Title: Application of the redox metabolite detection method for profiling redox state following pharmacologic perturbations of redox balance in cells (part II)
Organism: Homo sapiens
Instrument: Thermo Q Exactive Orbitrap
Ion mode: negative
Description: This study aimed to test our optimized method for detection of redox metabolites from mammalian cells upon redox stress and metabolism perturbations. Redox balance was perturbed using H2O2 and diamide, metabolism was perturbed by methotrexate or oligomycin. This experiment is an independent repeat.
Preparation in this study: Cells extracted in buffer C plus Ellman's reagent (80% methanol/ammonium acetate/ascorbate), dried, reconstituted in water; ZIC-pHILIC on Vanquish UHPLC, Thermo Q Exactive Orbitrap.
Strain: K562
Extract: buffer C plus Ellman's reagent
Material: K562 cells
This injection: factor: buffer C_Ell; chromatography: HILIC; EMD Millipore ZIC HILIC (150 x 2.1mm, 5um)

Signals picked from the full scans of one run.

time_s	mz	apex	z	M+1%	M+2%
132	255.114	1.6e6	1	18	-
134	526.166	7.4e6	1	27	5
134	262.579	4.1e6	2	24	-
134	115.077	2.3e6	1	6	-
134	289.120	2.1e6	1	14	-
136	129.056	6.6e7	-	-	-
139	202.109	1.7e6	1	13	-
141	155.986	2.7e7	1	7	34
141	199.976	5.8e6	1	8	33
141	161.036	1.9e6	1	10	-
141	127.985	1.5e6	1	7	-
143	168.013	2.1e6	1	6	4
143	152.989	1.5e6	1	6	-
145	125.988	2.3e6	-	-	-
156	91.022	1.4e6	-	-	-
158	147.020	1.2e6	1	9	-
160	192.067	7.4e6	1	11	-
160	371.060	1.9e6	1	19	4
165	261.937	2.1e6	1	8	-
167	170.002	1.1e7	1	7	32
167	134.047	5.6e6	1	5	-
167	94.981	1.4e6	-	-	-
169	115.040	5.1e6	1	6	-
175	178.992	4.1e7	1	8	-
175	148.994	2.3e7	1	7	5
175	120.999	8.0e6	-	-	-
175	193.008	6.8e6	-	-	-
178	178.051	9.3e6	1	10	1
178	164.989	1.5e6	1	8	4
178	121.029	1.1e6	-	-	-
178	190.055	1.1e6	1	8	-
180	180.988	1.9e6	-	-	-
180	147.020	1.4e6	-	-	-
182	121.030	2.6e6	1	8	-
182	121.041	1.1e6	-	-	-
190	353.050	3.4e7	1	21	4
197	458.909	2.0e7	1	17	16
197	222.982	9.2e6	-	-	-
197	446.972	6.6e6	1	19	-
197	381.970	1.6e6	1	16	9
197	322.908	1.2e6	1	17	-
199	126.968	1.7e6	-	-	-
201	94.981	1.6e6	-	-	-
203	365.976	1.0e7	1	15	8
203	107.991	2.2e6	-	-	-
208	274.984	1.9e6	-	-	-
208	170.010	1.5e6	-	-	-
210	410.961	1.5e7	1	14	9
210	307.113	3.4e6	1	16	7
210	123.009	1.6e6	-	-	-
210	135.986	1.4e6	-	-	-
210	147.020	1.2e6	-	-	-
211	319.970	3.6e6	1	13	-
212	122.991	1.3e7	-	-	-
212	228.127	1.7e6	-	-	-
212	87.045	1.2e6	-	-	-
214	526.863	2.6e6	1	22	17
216	107.991	1.0e7	-	-	-
216	168.067	4.1e6	1	11	-
216	876.870	1.8e6	1	46	33
216	426.962	1.7e6	-	-	-
216	185.961	1.6e6	-	-	-
220	230.947	3.2e6	-	-	-
220	114.968	1.4e6	-	-	-
223	426.938	4.2e8	1	17	12
223	126.968	2.1e7	1	5	9
223	292.965	1.4e7	1	12	13
223	338.958	8.2e6	1	16	15
223	142.963	3.7e6	-	-	-
223	136.004	3.5e6	-	-	-
223	382.948	2.8e6	1	12	17
223	854.888	2.6e6	1	38	37
223	82.996	2.5e6	-	-	-
223	291.957	2.3e6	-	-	-
223	430.928	2.1e6	1	20	-
223	229.954	2.1e6	-	-	-
223	170.958	1.7e6	-	-	-
224	261.959	1.4e6	-	-	-
225	184.961	1.4e8	1	7	9
225	154.963	4.9e7	1	7	9
225	289.954	4.2e6	1	14	12
225	123.009	2.5e6	-	-	-
225	185.961	1.9e6	-	-	-
225	212.965	1.3e6	-	-	-
225	177.023	1.3e6	-	-	-
225	138.968	1.1e6	-	-	-
227	289.102	3.1e6	-	-	-
227	139.989	1.4e6	-	-	-
227	844.898	1.1e6	-	-	-
229	228.951	3.4e7	-	-	-
229	120.999	5.2e6	-	-	-
229	822.914	4.7e6	1	36	32
229	129.019	1.9e6	-	-	-
231	494.891	3.1e6	1	28	12
231	164.989	1.9e6	-	-	-
235	184.023	1.2e6	-	-	-
240	122.991	3.5e7	-	-	-
240	394.931	3.8e6	-	-	-
240	185.969	1.4e6	-	-	-
241	258.999	1.8e6	-	-	-
